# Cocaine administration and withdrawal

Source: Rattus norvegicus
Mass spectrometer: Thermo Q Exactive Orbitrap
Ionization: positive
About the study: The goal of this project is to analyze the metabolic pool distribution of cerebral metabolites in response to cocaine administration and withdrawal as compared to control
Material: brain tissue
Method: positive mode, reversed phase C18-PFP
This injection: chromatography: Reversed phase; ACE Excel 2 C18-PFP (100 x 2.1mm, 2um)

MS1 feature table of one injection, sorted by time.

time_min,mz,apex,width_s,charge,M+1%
3.68,96.0,4.1e5,5,-,-
3.69,151.2,1.3e6,3,1,13
3.69,300.0,3.3e5,2,1,20
3.69,168.1,2.3e5,3,-,-
3.69,166.3,1.5e5,3,-,-
3.69,298.0,1.4e5,2,-,-
3.69,150.2,5.3e6,2,-,-
3.69,181.8,7.8e5,2,1,20
3.69,167.0,6.5e5,2,-,-
3.69,298.9,6.3e5,2,-,-
3.69,172.1,1.6e5,3,-,-
3.69,416.2,1.2e5,2,1,24
3.70,149.4,4.1e5,1,-,-
3.71,423.4,2.7e5,2,-,-
3.73,180.1,6.8e5,3,-,-
3.73,163.1,2.1e5,3,-,-
3.74,852.4,2.7e5,3,-,-
3.76,95.6,2.4e5,3,-,-
3.76,445.4,2.4e5,2,-,-
3.78,171.2,2.3e6,3,1,10
3.78,96.0,4.8e5,3,-,-
3.78,243.2,3.3e5,2,1,18
3.78,340.9,2.1e5,2,1,22
3.81,467.3,2.7e5,2,-,-
3.85,302.2,3.4e5,2,-,-
3.85,320.0,3.3e5,3,1,29
3.85,318.2,2.8e5,2,-,-
3.85,334.2,1.3e5,3,-,-
3.85,303.2,1.3e5,4,1,31
3.85,319.0,8.3e5,2,-,-
3.85,301.2,4.6e5,2,-,-
3.85,603.0,4.4e5,2,-,-
3.85,604.0,3.7e5,2,1,50
3.85,489.4,2.4e5,2,1,11
3.85,602.1,1.6e5,2,-,-
3.85,300.3,1.6e5,2,-,-
3.85,324.3,1.2e5,3,-,-
3.86,195.9,2.8e5,19,-,-
3.90,511.4,3.5e5,2,-,-
3.90,147.1,1.5e5,7,-,-
